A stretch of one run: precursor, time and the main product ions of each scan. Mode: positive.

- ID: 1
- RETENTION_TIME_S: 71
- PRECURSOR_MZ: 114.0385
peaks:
98.5353 = 12, 98.9752 = 100, 99.3371 = 8,
106.8263 = 16
//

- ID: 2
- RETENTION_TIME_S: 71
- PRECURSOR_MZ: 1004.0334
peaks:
336.3717 = 10, 774.6827 = 10, 832.6847 = 8,
867.6511 = 4, 887.0096 = 12, 932.0638 = 12,
943.8334 = 12, 943.9960 = 100, 944.5734 = 10,
944.9942 = 15, 999.8081 = 7
//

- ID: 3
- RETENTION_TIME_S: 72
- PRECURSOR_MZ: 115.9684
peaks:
88.9576 = 100, 96.0423 = 88, 110.9768 = 73,
115.9660 = 77
//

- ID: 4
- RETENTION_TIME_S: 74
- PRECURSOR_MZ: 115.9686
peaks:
97.9888 = 53, 98.9756 = 100
//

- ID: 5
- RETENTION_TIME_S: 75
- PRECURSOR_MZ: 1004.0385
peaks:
292.8374 = 10, 702.6772 = 14, 819.6537 = 10,
828.6638 = 16, 838.5585 = 20, 839.2502 = 7,
861.5942 = 12, 888.0412 = 7, 894.6306 = 15,
944.0009 = 100, 944.0806 = 15, 944.7753 = 8,
945.0111 = 16, 949.9023 = 7
//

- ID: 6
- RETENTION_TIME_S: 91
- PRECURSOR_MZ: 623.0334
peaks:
375.8819 = 20, 422.1898 = 24, 440.8339 = 17,
457.9963 = 17, 479.2913 = 16, 497.2951 = 17,
525.5388 = 20, 536.7855 = 18, 540.0111 = 36,
546.7960 = 20, 547.7411 = 19, 551.8944 = 20,
581.7570 = 20, 623.0268 = 100
//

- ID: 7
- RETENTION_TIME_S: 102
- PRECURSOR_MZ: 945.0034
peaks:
608.8311 = 20, 703.2260 = 58, 715.6246 = 47,
749.6894 = 31, 812.7057 = 29, 820.6511 = 40,
834.8281 = 37, 845.5754 = 47, 861.6293 = 29,
874.6530 = 40, 925.2227 = 16, 941.1268 = 22,
942.1589 = 17, 944.9944 = 100
//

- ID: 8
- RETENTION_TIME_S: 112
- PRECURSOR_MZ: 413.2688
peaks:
252.9229 = 44, 310.9204 = 83, 320.8936 = 42,
323.8896 = 40, 324.3410 = 39, 324.8860 = 47,
332.8731 = 73, 334.8640 = 50, 338.3969 = 40,
352.8733 = 100, 360.8772 = 42, 368.8828 = 45,
370.8856 = 89, 402.8453 = 40
//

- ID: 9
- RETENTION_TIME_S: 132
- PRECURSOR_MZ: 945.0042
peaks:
683.6885 = 23, 757.6390 = 38, 767.7024 = 22,
788.9115 = 28, 796.7455 = 30, 814.5961 = 9,
857.5856 = 7, 931.6871 = 19, 933.4557 = 9,
938.9179 = 31, 941.5298 = 9, 945.0047 = 100
//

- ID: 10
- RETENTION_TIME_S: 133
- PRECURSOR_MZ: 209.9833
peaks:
88.9529 = 50, 97.9590 = 30, 115.9685 = 84,
116.9281 = 35, 122.9469 = 55, 132.9409 = 25,
133.9796 = 100, 136.9474 = 52, 140.9590 = 68,
142.9842 = 97, 152.9527 = 34, 163.9681 = 26,
176.9826 = 56, 186.9331 = 28
//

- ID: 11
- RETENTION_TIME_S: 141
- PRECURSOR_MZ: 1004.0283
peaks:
885.5935 = 19, 893.6427 = 25, 939.8878 = 19,
943.9926 = 100, 944.5612 = 7, 944.9961 = 53,
945.0444 = 17, 945.9927 = 25, 948.7311 = 20,
949.8901 = 8, 976.2930 = 11
//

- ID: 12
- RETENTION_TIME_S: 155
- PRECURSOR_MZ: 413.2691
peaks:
272.8976 = 47, 288.8967 = 41, 290.8942 = 43,
291.8913 = 46, 323.3776 = 41, 332.8625 = 61,
334.8685 = 49, 340.8652 = 65, 348.3911 = 51,
350.8839 = 59, 352.8755 = 100, 354.8809 = 66,
368.8807 = 82, 370.8834 = 60
//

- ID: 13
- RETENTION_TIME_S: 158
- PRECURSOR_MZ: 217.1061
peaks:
101.9505 = 60, 125.9873 = 71, 137.1081 = 53,
139.8835 = 58, 146.9579 = 54, 164.9281 = 62,
166.0188 = 63, 167.9863 = 52, 173.9426 = 60,
175.9273 = 63, 176.9777 = 100, 181.9889 = 53,
183.1430 = 83, 217.1090 = 62
//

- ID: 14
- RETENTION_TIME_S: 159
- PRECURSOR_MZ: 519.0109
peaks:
332.3794 = 47, 369.0107 = 42, 378.8705 = 50,
395.4837 = 42, 407.9021 = 50, 417.0124 = 55,
428.8487 = 46, 442.4885 = 82, 443.3069 = 43,
448.4760 = 48, 451.4983 = 100, 475.4301 = 55,
498.4900 = 50, 507.5097 = 45
//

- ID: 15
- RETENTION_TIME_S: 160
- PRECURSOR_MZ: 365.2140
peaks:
129.1015 = 19, 130.0903 = 22, 141.1072 = 16,
147.1177 = 23, 157.1002 = 18, 185.0943 = 37,
185.1669 = 100, 186.1716 = 25, 213.1606 = 36,
238.1223 = 43, 256.1307 = 17, 262.1379 = 87,
284.1255 = 29, 333.1763 = 26
//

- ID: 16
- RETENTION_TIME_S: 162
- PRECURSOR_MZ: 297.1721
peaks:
120.0817 = 58, 190.9462 = 68, 215.8906 = 53,
223.9237 = 65, 224.8911 = 61, 230.9347 = 100,
234.9001 = 58, 240.2543 = 63, 241.8332 = 54,
243.9113 = 55, 260.9104 = 83, 266.9078 = 63,
271.9155 = 59, 281.9135 = 61
//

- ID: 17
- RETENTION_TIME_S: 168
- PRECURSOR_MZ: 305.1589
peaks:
127.0843 = 36, 137.0708 = 35, 144.0164 = 24,
160.0322 = 24, 180.0854 = 28, 198.9542 = 23,
213.0913 = 23, 227.8838 = 46, 242.0842 = 32,
244.9298 = 23, 251.9079 = 25, 251.9932 = 23,
263.9063 = 51, 305.1589 = 100
//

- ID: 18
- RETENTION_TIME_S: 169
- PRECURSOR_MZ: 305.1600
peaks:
149.0100 = 27, 186.0525 = 22, 186.9004 = 21,
192.9397 = 22, 202.9550 = 22, 214.0988 = 24,
237.8846 = 21, 245.8915 = 30, 250.9959 = 23,
259.1101 = 22, 263.9096 = 34, 264.9022 = 29,
281.9402 = 26, 305.1602 = 100
//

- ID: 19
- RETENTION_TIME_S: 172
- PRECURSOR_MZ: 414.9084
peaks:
185.1707 = 77, 213.1594 = 94, 230.1490 = 63,
263.8860 = 69, 315.1657 = 65, 334.8804 = 100,
335.3759 = 61, 351.2200 = 58, 352.8879 = 71,
356.8820 = 59, 362.7865 = 62, 369.8829 = 67,
371.8773 = 83, 387.8522 = 58
//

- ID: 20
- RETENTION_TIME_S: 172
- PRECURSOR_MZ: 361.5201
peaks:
129.1049 = 53, 130.0517 = 43, 159.0931 = 83,
170.0571 = 42, 171.0663 = 47, 217.1165 = 69,
256.7449 = 41, 290.8977 = 100, 291.9049 = 45,
293.8839 = 35, 302.8777 = 36, 320.8982 = 49,
329.8968 = 50, 338.9146 = 39
//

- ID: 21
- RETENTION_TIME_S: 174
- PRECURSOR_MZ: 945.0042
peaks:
450.8393 = 87, 455.1811 = 48, 634.7197 = 80,
664.2468 = 56, 669.0513 = 74, 706.7241 = 64,
759.9908 = 64, 762.7696 = 43, 784.7079 = 43,
785.1651 = 63, 794.6404 = 51, 852.6215 = 48,
872.6588 = 81, 944.9935 = 100
//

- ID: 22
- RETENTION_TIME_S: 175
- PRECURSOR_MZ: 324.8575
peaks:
129.1000 = 62, 187.9930 = 42, 213.0896 = 47,
222.9361 = 43, 248.9035 = 41, 253.9082 = 39,
261.9144 = 47, 262.9341 = 80, 280.9437 = 45,
282.9085 = 41, 290.9061 = 100, 291.9219 = 41,
294.1820 = 44, 312.9319 = 47
//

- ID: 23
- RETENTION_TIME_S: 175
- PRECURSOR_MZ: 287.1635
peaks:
97.0769 = 30, 112.0888 = 33, 120.0801 = 100,
124.0823 = 28, 128.0869 = 39, 204.9272 = 35,
223.8850 = 28, 226.9088 = 27, 230.9276 = 29,
231.0194 = 29, 244.9236 = 52, 247.8998 = 27,
254.1671 = 46, 263.9044 = 38
//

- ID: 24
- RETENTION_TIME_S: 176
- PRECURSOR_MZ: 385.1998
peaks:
113.1076 = 60, 115.0855 = 54, 148.0623 = 57,
159.0938 = 100, 185.1090 = 52, 211.1475 = 42,
230.1330 = 76, 243.2000 = 40, 266.1248 = 74,
311.8788 = 53, 337.1639 = 42, 337.8589 = 66,
346.8808 = 46, 365.1999 = 53
//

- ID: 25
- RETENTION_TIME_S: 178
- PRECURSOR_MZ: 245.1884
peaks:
127.0596 = 55, 134.9392 = 52, 160.0335 = 57,
163.9074 = 59, 167.0486 = 65, 185.9113 = 53,
189.0697 = 50, 192.9369 = 57, 199.9323 = 54,
207.1383 = 50, 209.9330 = 100, 228.9248 = 53,
230.9306 = 88, 234.9350 = 56
//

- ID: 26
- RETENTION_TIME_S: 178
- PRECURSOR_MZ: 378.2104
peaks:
129.1047 = 22, 147.1152 = 25, 169.1344 = 47,
197.1289 = 32, 227.1059 = 100, 280.1474 = 22,
290.8954 = 22, 292.9054 = 25, 299.9015 = 45,
312.9161 = 61, 328.6762 = 65, 329.1813 = 22,
333.1962 = 56, 338.8708 = 23
//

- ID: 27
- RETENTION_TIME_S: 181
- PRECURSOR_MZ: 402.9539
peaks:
120.0803 = 79, 129.1060 = 66, 213.0896 = 89,
260.9169 = 57, 283.0728 = 76, 284.8819 = 56,
292.0444 = 64, 295.1931 = 100, 324.9291 = 59,
341.1740 = 67, 361.0259 = 57, 363.1808 = 61,
365.8672 = 59, 382.2560 = 59
//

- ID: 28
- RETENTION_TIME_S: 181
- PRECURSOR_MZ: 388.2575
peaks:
139.0116 = 57, 181.1071 = 50, 182.9114 = 49,
239.9151 = 55, 244.8665 = 50, 249.9061 = 54,
256.9012 = 49, 272.8878 = 53, 276.8539 = 53,
281.9068 = 47, 290.9075 = 77, 298.8937 = 60,
299.9020 = 100, 306.9114 = 63
//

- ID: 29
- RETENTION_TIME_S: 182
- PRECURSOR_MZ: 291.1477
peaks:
101.9526 = 51, 123.0683 = 59, 185.9057 = 44,
197.9029 = 43, 212.9385 = 47, 214.9144 = 41,
221.9270 = 43, 223.9059 = 41, 229.9015 = 47,
234.9503 = 75, 257.1075 = 61, 261.1063 = 100,
267.9102 = 40, 276.1324 = 42
//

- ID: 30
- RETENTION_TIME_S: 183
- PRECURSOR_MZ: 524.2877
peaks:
294.1809 = 100, 338.1817 = 47, 370.3730 = 50,
396.9670 = 59, 399.8669 = 54, 413.2696 = 51,
416.8173 = 48, 424.4747 = 57, 440.7461 = 68,
441.8373 = 51, 457.4172 = 51, 487.8560 = 52,
497.8100 = 90, 506.2791 = 72
//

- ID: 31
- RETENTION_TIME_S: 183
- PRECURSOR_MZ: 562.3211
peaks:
157.0961 = 24, 185.1664 = 73, 213.1607 = 51,
256.1330 = 22, 300.1970 = 100, 334.8950 = 22,
370.8852 = 31, 388.8980 = 40, 416.3339 = 21,
445.8246 = 21, 448.8511 = 21, 463.2843 = 23,
486.1475 = 21, 529.9645 = 30
//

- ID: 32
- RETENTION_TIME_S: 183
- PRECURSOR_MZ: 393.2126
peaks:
98.0874 = 18, 120.0869 = 22, 149.0212 = 16,
246.1013 = 15, 270.9056 = 15, 272.9733 = 16,
282.8834 = 18, 290.8824 = 15, 297.8997 = 18,
299.9089 = 15, 314.3405 = 17, 335.3759 = 16,
336.8792 = 15, 393.2077 = 100
//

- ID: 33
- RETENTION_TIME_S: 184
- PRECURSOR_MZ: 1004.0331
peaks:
233.0870 = 18, 665.0164 = 23, 819.3745 = 21,
819.5967 = 21, 849.1469 = 22, 851.6861 = 15,
882.6525 = 15, 912.9567 = 18, 927.4943 = 18,
943.9978 = 100, 945.0280 = 28, 945.9733 = 19,
945.9914 = 15, 946.0181 = 15
//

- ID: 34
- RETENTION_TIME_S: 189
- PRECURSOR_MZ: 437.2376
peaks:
129.1047 = 23, 276.8837 = 21, 289.8887 = 23,
291.9457 = 22, 314.8488 = 21, 316.9216 = 22,
339.0305 = 20, 343.8443 = 20, 345.4034 = 22,
353.1322 = 24, 354.3562 = 26, 365.8406 = 21,
394.0697 = 24, 437.2385 = 100
//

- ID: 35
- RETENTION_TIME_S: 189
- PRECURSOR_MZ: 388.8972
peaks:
108.0558 = 55, 110.0709 = 91, 129.1070 = 61,
135.0928 = 56, 195.0894 = 74, 225.8996 = 58,
269.9199 = 77, 275.8481 = 56, 297.9076 = 89,
312.9177 = 89, 313.9137 = 65, 320.8879 = 62,
362.1916 = 70, 368.8939 = 100
//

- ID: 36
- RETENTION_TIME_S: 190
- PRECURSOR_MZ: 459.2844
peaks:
129.1021 = 56, 133.0873 = 85, 141.1031 = 54,
275.0851 = 62, 288.2070 = 57, 301.8318 = 100,
335.8535 = 57, 343.3758 = 58, 349.2125 = 53,
361.3361 = 56, 376.8588 = 64, 409.3504 = 54,
413.1725 = 65, 450.8384 = 56
//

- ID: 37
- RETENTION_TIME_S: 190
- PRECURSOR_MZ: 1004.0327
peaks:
135.0026 = 28, 181.0803 = 37, 539.2459 = 31,
688.3383 = 42, 692.3908 = 37, 746.0701 = 53,
800.7166 = 35, 823.2130 = 32, 846.6579 = 26,
849.7879 = 30, 943.9973 = 100, 944.1453 = 32,
945.9685 = 30, 946.2869 = 26
//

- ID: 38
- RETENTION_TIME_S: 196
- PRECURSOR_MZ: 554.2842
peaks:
136.0754 = 45, 195.0853 = 53, 207.1268 = 41,
235.1181 = 61, 237.1255 = 100, 266.1313 = 43,
360.3758 = 41, 402.0069 = 46, 426.8326 = 44,
445.3583 = 43, 476.2723 = 45, 477.2674 = 47,
482.7396 = 41, 489.7172 = 44
//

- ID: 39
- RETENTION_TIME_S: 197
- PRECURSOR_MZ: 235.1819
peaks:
134.9795 = 60, 154.9373 = 59, 164.9281 = 69,
168.9239 = 57, 169.9187 = 60, 174.9467 = 67,
180.9170 = 60, 185.9023 = 71, 190.9049 = 57,
191.9424 = 67, 200.9302 = 100, 200.9552 = 58,
216.9289 = 89, 231.9459 = 65
//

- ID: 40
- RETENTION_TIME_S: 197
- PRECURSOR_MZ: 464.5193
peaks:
129.1004 = 68, 157.0983 = 42, 159.1170 = 62,
173.1273 = 47, 232.9484 = 36, 300.1468 = 34,
321.3836 = 33, 352.8717 = 61, 360.2247 = 34,
370.8864 = 100, 373.2050 = 34, 388.8889 = 34,
456.9279 = 42, 462.8860 = 35
//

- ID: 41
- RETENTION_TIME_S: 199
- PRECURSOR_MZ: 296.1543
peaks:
140.9731 = 39, 160.9909 = 74, 189.0369 = 42,
207.8808 = 46, 212.9153 = 48, 214.9169 = 93,
232.9288 = 84, 249.9061 = 42, 250.9448 = 100,
251.9079 = 40, 265.7775 = 41, 270.9247 = 50,
272.9207 = 41, 278.9030 = 54
//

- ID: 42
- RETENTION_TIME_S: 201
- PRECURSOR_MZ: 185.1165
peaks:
88.9553 = 63, 97.9573 = 37, 98.9942 = 44,
101.9484 = 39, 106.9651 = 38, 115.9667 = 67,
118.9361 = 38, 120.9433 = 52, 124.9195 = 40,
124.9741 = 100, 133.9797 = 82, 134.9420 = 76,
142.9872 = 64, 176.9810 = 43
//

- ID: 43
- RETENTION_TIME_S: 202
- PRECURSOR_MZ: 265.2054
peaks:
112.1087 = 21, 114.1195 = 24, 162.9406 = 30,
178.0587 = 25, 179.0054 = 23, 185.9029 = 22,
198.1545 = 21, 200.9334 = 26, 203.8971 = 23,
207.1609 = 100, 215.1777 = 42, 235.1762 = 87,
244.1811 = 50, 248.9429 = 23
//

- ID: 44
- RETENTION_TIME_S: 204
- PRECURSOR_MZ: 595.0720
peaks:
104.0633 = 54, 105.0667 = 71, 157.1325 = 52,
217.1384 = 87, 278.8942 = 53, 282.1307 = 57,
402.4739 = 54, 439.2599 = 52, 443.7931 = 53,
510.9235 = 63, 516.2139 = 53, 516.7521 = 59,
551.3023 = 100, 569.8611 = 59
//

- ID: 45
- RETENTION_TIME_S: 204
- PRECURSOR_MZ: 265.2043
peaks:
128.9849 = 74, 135.0812 = 90, 154.9522 = 67,
160.9019 = 93, 185.9032 = 85, 201.9475 = 88,
209.8799 = 64, 213.0605 = 67, 222.9231 = 72,
230.9250 = 86, 235.1742 = 90, 236.1751 = 86,
244.9343 = 100, 258.0125 = 77
//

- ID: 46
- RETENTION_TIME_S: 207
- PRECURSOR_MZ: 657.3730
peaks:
186.1231 = 21, 194.0914 = 19, 229.1387 = 24,
393.3116 = 20, 445.8456 = 20, 448.8343 = 22,
452.8699 = 22, 458.1582 = 24, 494.7818 = 20,
507.9812 = 27, 509.8085 = 19, 532.1155 = 22,
541.7352 = 19, 657.3820 = 100
//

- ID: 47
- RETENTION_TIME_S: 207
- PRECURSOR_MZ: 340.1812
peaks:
188.9192 = 100, 212.0855 = 67, 242.9069 = 71,
251.9174 = 70, 252.9229 = 73, 264.9184 = 71,
271.9178 = 80, 271.9746 = 66, 273.8849 = 67,
280.9052 = 88, 290.9071 = 65, 299.0204 = 66,
309.8857 = 73, 315.9126 = 82
//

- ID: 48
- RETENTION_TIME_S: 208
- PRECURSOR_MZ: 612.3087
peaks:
120.0809 = 31, 167.1232 = 27, 237.1279 = 100,
238.1260 = 26, 265.1203 = 52, 266.1313 = 43,
367.1709 = 24, 409.1934 = 25, 412.1894 = 24,
455.7970 = 30, 471.3467 = 24, 488.5816 = 28,
514.8086 = 31, 555.2565 = 29
//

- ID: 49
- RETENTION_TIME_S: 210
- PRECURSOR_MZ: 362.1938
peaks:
161.1014 = 39, 266.8493 = 43, 270.9220 = 59,
283.9455 = 36, 291.8574 = 40, 297.0345 = 37,
303.9168 = 39, 305.8643 = 53, 311.8824 = 37,
320.8951 = 100, 334.8877 = 44, 338.9177 = 77,
341.1335 = 39, 362.1981 = 68
//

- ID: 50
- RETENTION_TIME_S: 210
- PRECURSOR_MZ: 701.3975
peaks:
225.1703 = 30, 429.6816 = 27, 432.3549 = 30,
479.7838 = 46, 483.1769 = 45, 547.7458 = 36,
558.7699 = 28, 568.7831 = 28, 572.9772 = 29,
591.8522 = 26, 600.7262 = 34, 608.2862 = 34,
618.1625 = 30, 701.4028 = 100
//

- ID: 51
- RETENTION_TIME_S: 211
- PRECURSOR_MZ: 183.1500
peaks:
88.9532 = 58, 97.9593 = 75, 101.9500 = 49,
115.9685 = 85, 124.9757 = 58, 133.9815 = 73,
134.9433 = 77, 138.9541 = 47, 140.9568 = 40,
142.9859 = 100, 156.9632 = 49, 158.9705 = 61,
172.9663 = 41, 174.9695 = 40
//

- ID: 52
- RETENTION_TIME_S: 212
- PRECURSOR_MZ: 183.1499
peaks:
88.9533 = 69, 106.9637 = 42, 110.9743 = 33,
125.9694 = 34, 133.9790 = 100, 134.9425 = 39,
140.9602 = 59, 142.9839 = 60, 156.9713 = 43,
158.9655 = 58, 160.9751 = 38, 163.9634 = 35,
172.9675 = 33, 176.9837 = 98
//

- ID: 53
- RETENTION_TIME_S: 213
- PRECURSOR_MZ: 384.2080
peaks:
242.9022 = 32, 251.9206 = 35, 260.9169 = 35,
269.9271 = 29, 292.8476 = 41, 299.9034 = 36,
308.8286 = 31, 313.8854 = 28, 329.8914 = 55,
331.2181 = 40, 333.8542 = 30, 335.3832 = 31,
381.6959 = 29, 384.2079 = 100
//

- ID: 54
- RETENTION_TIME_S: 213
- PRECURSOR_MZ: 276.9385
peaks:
134.9421 = 32, 152.9519 = 53, 175.1214 = 43,
188.0948 = 37, 198.9599 = 32, 201.1032 = 89,
202.1058 = 44, 203.1173 = 47, 215.1210 = 77,
216.9442 = 37, 229.1335 = 53, 243.1508 = 39,
244.1467 = 31, 259.1826 = 100
//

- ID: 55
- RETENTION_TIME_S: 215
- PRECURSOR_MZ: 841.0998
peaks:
185.1307 = 78, 313.1890 = 100, 316.3443 = 36,
383.2294 = 36, 426.2520 = 38, 495.8493 = 41,
527.3297 = 97, 595.2608 = 41, 643.9991 = 45,
700.2736 = 35, 703.6852 = 41, 730.6793 = 36,
780.1764 = 41, 804.4603 = 34
//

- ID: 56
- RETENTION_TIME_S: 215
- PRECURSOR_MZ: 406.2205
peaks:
176.0752 = 8, 214.9208 = 8, 309.8962 = 8,
313.3744 = 11, 320.9948 = 8, 322.1047 = 8,
338.8656 = 8, 338.9096 = 8, 340.8065 = 8,
349.9158 = 7, 361.0222 = 9, 378.3709 = 8,
403.7046 = 9, 406.2193 = 100
//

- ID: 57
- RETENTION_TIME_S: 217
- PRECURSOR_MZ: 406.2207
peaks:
123.1198 = 36, 194.1191 = 38, 329.8878 = 36,
340.8737 = 71, 347.1996 = 41, 360.9239 = 43,
366.8817 = 35, 367.8838 = 36, 371.8875 = 36,
376.3683 = 39, 379.9986 = 36, 381.9175 = 35,
404.2166 = 35, 406.2199 = 100
//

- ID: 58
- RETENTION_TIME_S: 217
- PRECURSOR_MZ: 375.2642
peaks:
158.1184 = 49, 270.9384 = 58, 274.8893 = 61,
276.8870 = 77, 290.8946 = 49, 292.9073 = 85,
294.2490 = 51, 294.9107 = 67, 312.9167 = 100,
312.9588 = 47, 318.8981 = 54, 319.9047 = 62,
356.8257 = 49, 356.8882 = 75
//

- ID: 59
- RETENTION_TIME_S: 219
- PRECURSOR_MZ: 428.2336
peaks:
210.9538 = 22, 251.9111 = 23, 252.9008 = 21,
293.8600 = 18, 332.9384 = 21, 350.8136 = 21,
360.8747 = 19, 367.3878 = 20, 370.8805 = 30,
380.8798 = 22, 388.8919 = 19, 389.9048 = 21,
413.8524 = 20, 428.2343 = 100
//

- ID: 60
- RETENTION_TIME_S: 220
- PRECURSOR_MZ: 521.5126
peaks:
132.9868 = 34, 201.1019 = 32, 370.8711 = 30,
401.8074 = 37, 411.2997 = 31, 417.1709 = 30,
440.8339 = 31, 442.4939 = 56, 451.5066 = 100,
455.3127 = 34, 456.7960 = 30, 485.2922 = 31,
489.8714 = 30, 507.5051 = 59
//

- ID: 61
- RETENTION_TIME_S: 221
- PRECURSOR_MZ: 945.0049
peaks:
107.9669 = 46, 201.0878 = 42, 341.1519 = 40,
429.2444 = 50, 480.1849 = 39, 507.5148 = 40,
584.3425 = 46, 760.0073 = 80, 768.7339 = 35,
798.9548 = 40, 815.3234 = 46, 872.6589 = 47,
891.1160 = 42, 945.0037 = 100
//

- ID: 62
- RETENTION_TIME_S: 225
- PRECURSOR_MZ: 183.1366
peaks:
88.9529 = 35, 101.9510 = 75, 106.9621 = 62,
115.9699 = 100, 116.9310 = 34, 122.9486 = 37,
124.9752 = 46, 133.9796 = 84, 134.9464 = 33,
140.9605 = 46, 142.9872 = 41, 149.9956 = 26,
162.9660 = 27, 176.9810 = 32
//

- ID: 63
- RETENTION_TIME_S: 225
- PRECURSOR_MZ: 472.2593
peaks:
102.0663 = 27, 124.0757 = 23, 133.0863 = 44,
144.0785 = 25, 155.1005 = 40, 177.1099 = 41,
229.1615 = 28, 309.6650 = 23, 312.9166 = 29,
330.9333 = 25, 384.9065 = 23, 417.4839 = 27,
448.0883 = 24, 472.2581 = 100
//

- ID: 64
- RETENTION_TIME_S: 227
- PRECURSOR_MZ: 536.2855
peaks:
251.1231 = 100, 372.3674 = 27, 377.8756 = 28,
393.8406 = 29, 417.3412 = 29, 439.3267 = 36,
446.2702 = 29, 456.3410 = 26, 458.1710 = 32,
459.8253 = 34, 470.8586 = 30, 485.9282 = 27,
502.0106 = 31, 517.3359 = 29
//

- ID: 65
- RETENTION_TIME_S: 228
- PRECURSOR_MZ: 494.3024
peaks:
89.0590 = 38, 102.0671 = 95, 111.0701 = 35,
133.0847 = 100, 155.0997 = 75, 168.1101 = 40,
241.9416 = 39, 322.0762 = 39, 365.0189 = 35,
383.1554 = 38, 383.2878 = 41, 389.3784 = 40,
405.8547 = 37, 410.8013 = 47
//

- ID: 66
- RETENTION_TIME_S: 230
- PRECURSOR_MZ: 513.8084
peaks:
102.0684 = 45, 124.0811 = 27, 133.0863 = 83,
144.0785 = 23, 146.0952 = 43, 155.1016 = 68,
159.1070 = 36, 166.0916 = 27, 177.1128 = 100,
210.1160 = 41, 243.1597 = 25, 265.1743 = 24,
318.6742 = 21, 445.8499 = 22
//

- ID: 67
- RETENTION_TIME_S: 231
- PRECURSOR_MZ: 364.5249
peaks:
124.0801 = 68, 144.0809 = 65, 161.0661 = 70,
174.0733 = 100, 210.9191 = 76, 218.1040 = 72,
262.1280 = 81, 285.1474 = 70, 298.9206 = 66,
305.8685 = 77, 312.8426 = 67, 319.2188 = 75,
332.9711 = 88, 360.6971 = 67
//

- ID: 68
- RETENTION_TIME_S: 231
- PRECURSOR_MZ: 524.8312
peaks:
133.0844 = 53, 144.0763 = 100, 153.0849 = 20,
166.0906 = 46, 177.1118 = 42, 188.1049 = 29,
210.1172 = 26, 221.1378 = 20, 373.9590 = 19,
397.3517 = 19, 415.8955 = 19, 440.0487 = 20,
451.5199 = 21, 507.3041 = 22
//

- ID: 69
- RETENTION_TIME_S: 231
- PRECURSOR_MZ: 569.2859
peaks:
413.6621 = 56, 423.3438 = 58, 443.4997 = 52,
455.8030 = 57, 478.2723 = 47, 498.4941 = 82,
502.9743 = 47, 535.2511 = 47, 535.3098 = 50,
536.8085 = 47, 538.3070 = 59, 546.2852 = 100,
547.7924 = 50, 560.3046 = 47
//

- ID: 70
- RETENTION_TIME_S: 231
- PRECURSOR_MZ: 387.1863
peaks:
131.0636 = 65, 242.9642 = 70, 248.8941 = 53,
260.9587 = 58, 270.8958 = 50, 273.8967 = 50,
290.9099 = 58, 298.9103 = 50, 304.8809 = 61,
311.8894 = 57, 319.8712 = 54, 329.8865 = 100,
341.9243 = 52, 347.9454 = 72
//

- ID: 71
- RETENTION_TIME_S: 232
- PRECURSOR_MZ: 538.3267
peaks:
124.0794 = 72, 133.0863 = 100, 144.0766 = 40,
146.0946 = 46, 155.0989 = 86, 164.1036 = 28,
166.0916 = 31, 168.1063 = 26, 177.1118 = 79,
199.1267 = 38, 221.1411 = 39, 265.1655 = 24,
498.4966 = 26, 507.4954 = 24
//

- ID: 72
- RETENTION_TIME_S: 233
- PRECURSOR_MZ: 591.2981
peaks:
185.1631 = 29, 275.1346 = 31, 285.1440 = 30,
429.3599 = 34, 457.3236 = 34, 501.7342 = 35,
505.7722 = 33, 518.4592 = 33, 557.2749 = 28,
557.3094 = 64, 558.3165 = 33, 568.2949 = 67,
568.7991 = 100, 569.2935 = 35
//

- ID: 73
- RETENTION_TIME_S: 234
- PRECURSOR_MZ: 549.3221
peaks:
127.0461 = 23, 133.0876 = 46, 144.0765 = 100,
155.0997 = 23, 166.0904 = 71, 177.1105 = 62,
188.1052 = 28, 232.1322 = 52, 265.1646 = 33,
397.3596 = 24, 409.8499 = 25, 451.4903 = 49,
459.8509 = 25, 495.2885 = 25
//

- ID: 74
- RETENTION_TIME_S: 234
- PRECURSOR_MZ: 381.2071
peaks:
111.0722 = 57, 144.0790 = 75, 146.0897 = 55,
177.1119 = 95, 282.9135 = 65, 287.9301 = 72,
290.9025 = 58, 292.8851 = 59, 300.9196 = 57,
314.9159 = 56, 315.8490 = 100, 330.9133 = 92,
341.2512 = 56, 359.8811 = 59
//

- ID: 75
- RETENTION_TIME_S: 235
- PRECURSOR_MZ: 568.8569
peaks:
133.0881 = 100, 144.0777 = 35, 155.1054 = 30,
166.0919 = 45, 177.1119 = 79, 188.1051 = 27,
210.1275 = 28, 243.1287 = 26, 341.3615 = 27,
432.7895 = 24, 459.8466 = 27, 477.3283 = 24,
494.8261 = 29, 497.3261 = 25
//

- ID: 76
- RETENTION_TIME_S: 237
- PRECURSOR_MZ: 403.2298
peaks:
111.0728 = 22, 124.0817 = 56, 131.0614 = 19,
133.0862 = 100, 134.0930 = 30, 137.0615 = 20,
144.0703 = 20, 146.0736 = 27, 152.0608 = 20,
166.0923 = 58, 177.1133 = 41, 196.0831 = 21,
293.8634 = 22, 368.8617 = 19
//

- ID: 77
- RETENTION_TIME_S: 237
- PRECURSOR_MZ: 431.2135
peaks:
111.0439 = 60, 151.0339 = 100, 160.0447 = 65,
166.0910 = 63, 188.1104 = 59, 189.0396 = 80,
199.0952 = 65, 207.0557 = 64, 233.0699 = 90,
294.8981 = 78, 350.4185 = 82, 366.2138 = 60,
401.2019 = 60, 408.8947 = 94
//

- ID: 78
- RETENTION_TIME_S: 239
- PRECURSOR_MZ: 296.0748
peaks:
128.9858 = 100, 152.9569 = 28, 158.9288 = 42,
183.0110 = 26, 203.9170 = 27, 206.8891 = 29,
207.8865 = 28, 208.9928 = 28, 213.8747 = 27,
255.2737 = 30, 257.8910 = 25, 261.9176 = 22,
262.9235 = 24, 293.8463 = 27
//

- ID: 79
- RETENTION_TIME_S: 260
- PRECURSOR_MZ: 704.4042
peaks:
133.0880 = 100, 144.0809 = 48, 146.0993 = 47,
177.1132 = 88, 178.1118 = 85, 188.1059 = 67,
199.1223 = 47, 221.1409 = 50, 235.7960 = 50,
236.1323 = 65, 279.8239 = 56, 300.8195 = 58,
384.2391 = 54, 644.0212 = 79
//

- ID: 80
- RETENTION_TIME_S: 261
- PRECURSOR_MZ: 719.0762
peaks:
133.0857 = 65, 146.0993 = 48, 166.0909 = 53,
199.1261 = 44, 201.1047 = 44, 210.1171 = 100,
221.1417 = 46, 232.1318 = 45, 233.1295 = 48,
279.8189 = 46, 298.1733 = 44, 437.2310 = 53,
544.7549 = 45, 626.6678 = 49
//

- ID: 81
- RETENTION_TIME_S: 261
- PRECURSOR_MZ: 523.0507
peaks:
124.0833 = 29, 133.0858 = 50, 144.0797 = 33,
146.0969 = 32, 155.1008 = 29, 177.1132 = 100,
193.1166 = 30, 210.1196 = 56, 232.1329 = 47,
254.1430 = 30, 327.2111 = 42, 413.3910 = 32,
489.4882 = 43, 510.0170 = 32
//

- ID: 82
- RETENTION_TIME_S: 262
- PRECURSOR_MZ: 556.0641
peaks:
102.0691 = 62, 124.0845 = 41, 133.0860 = 42,
155.0989 = 69, 166.0905 = 100, 175.0889 = 43,
176.0937 = 44, 177.1108 = 94, 188.1043 = 64,
210.1182 = 62, 241.1165 = 71, 254.1444 = 88,
279.8123 = 42, 407.1508 = 40
//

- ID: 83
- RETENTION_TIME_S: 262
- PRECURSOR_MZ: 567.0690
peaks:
133.0851 = 100, 144.0758 = 78, 149.0756 = 37,
155.0984 = 43, 164.0985 = 38, 166.0898 = 91,
177.1151 = 65, 188.1055 = 54, 199.1320 = 36,
210.1164 = 56, 221.1322 = 44, 235.7930 = 67,
276.1566 = 55, 361.1886 = 35
//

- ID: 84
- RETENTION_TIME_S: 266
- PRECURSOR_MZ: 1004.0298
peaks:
231.0920 = 23, 261.1516 = 26, 513.2970 = 26,
639.2856 = 26, 818.6284 = 23, 841.3214 = 24,
849.7647 = 24, 882.1204 = 27, 884.1668 = 26,
892.2809 = 29, 936.8640 = 24, 944.0012 = 100,
944.9839 = 26, 945.9808 = 22
//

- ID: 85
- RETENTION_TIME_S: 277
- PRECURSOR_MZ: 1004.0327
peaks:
261.1130 = 55, 340.3510 = 51, 343.1730 = 45,
359.0396 = 42, 725.4221 = 56, 789.4539 = 42,
812.3541 = 36, 825.1899 = 35, 826.6942 = 44,
848.9237 = 83, 850.7571 = 42, 890.5696 = 60,
943.9935 = 100, 988.4630 = 45
//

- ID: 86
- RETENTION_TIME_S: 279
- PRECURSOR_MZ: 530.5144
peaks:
144.0798 = 53, 146.0897 = 47, 166.0906 = 45,
210.1192 = 50, 212.8572 = 50, 232.1339 = 100,
254.1493 = 55, 300.8126 = 66, 366.8196 = 53,
384.8206 = 47, 494.2596 = 50, 506.8319 = 48,
509.2335 = 48, 528.8106 = 52
//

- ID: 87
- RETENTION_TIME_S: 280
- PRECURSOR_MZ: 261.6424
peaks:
145.1003 = 20, 152.9594 = 23, 180.9411 = 20,
198.9560 = 63, 200.9265 = 58, 202.9263 = 21,
205.0554 = 20, 218.9386 = 87, 221.9358 = 21,
236.9476 = 100, 237.9478 = 22, 237.9589 = 25,
238.9481 = 30, 254.9545 = 33
//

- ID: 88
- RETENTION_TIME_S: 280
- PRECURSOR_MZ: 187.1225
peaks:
97.9899 = 87, 98.9591 = 68, 101.9506 = 55,
105.0361 = 50, 124.9729 = 51, 125.9791 = 61,
142.9841 = 56, 143.0626 = 59, 143.9662 = 57,
143.9829 = 57, 153.9677 = 57, 158.9608 = 77,
173.9767 = 100, 179.9733 = 51
//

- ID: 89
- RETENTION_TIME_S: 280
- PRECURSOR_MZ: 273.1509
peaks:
118.0034 = 51, 136.9427 = 48, 162.9050 = 46,
170.9327 = 46, 198.9374 = 46, 201.9014 = 51,
201.9495 = 54, 203.9234 = 53, 208.9583 = 46,
217.1176 = 47, 232.9314 = 100, 234.9550 = 93,
244.1227 = 51, 269.9221 = 54
//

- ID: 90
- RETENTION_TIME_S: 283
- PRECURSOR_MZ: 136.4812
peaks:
88.9688 = 56, 97.9593 = 38, 102.9295 = 48,
106.9650 = 84, 114.0940 = 42, 115.9488 = 35,
115.9720 = 82, 117.0702 = 38, 120.0847 = 35,
121.0886 = 75, 122.0841 = 36, 124.9734 = 43,
133.9785 = 74, 134.9430 = 100
//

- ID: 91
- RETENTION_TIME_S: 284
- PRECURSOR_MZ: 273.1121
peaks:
140.9223 = 48, 158.9367 = 61, 164.9281 = 100,
183.9033 = 59, 198.9346 = 74, 203.0852 = 54,
203.9114 = 52, 209.9029 = 62, 214.9209 = 67,
216.9475 = 48, 239.9380 = 54, 240.9427 = 48,
260.9261 = 48, 262.9138 = 51
//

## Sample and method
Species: Homo sapiens
MS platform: maXis
Preparation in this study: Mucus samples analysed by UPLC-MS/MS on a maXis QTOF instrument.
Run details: material: sinus mucus
Dataset: CF sinusitis samples
Keywords: cystic fibrosis, sinusitis, sputum
Accession: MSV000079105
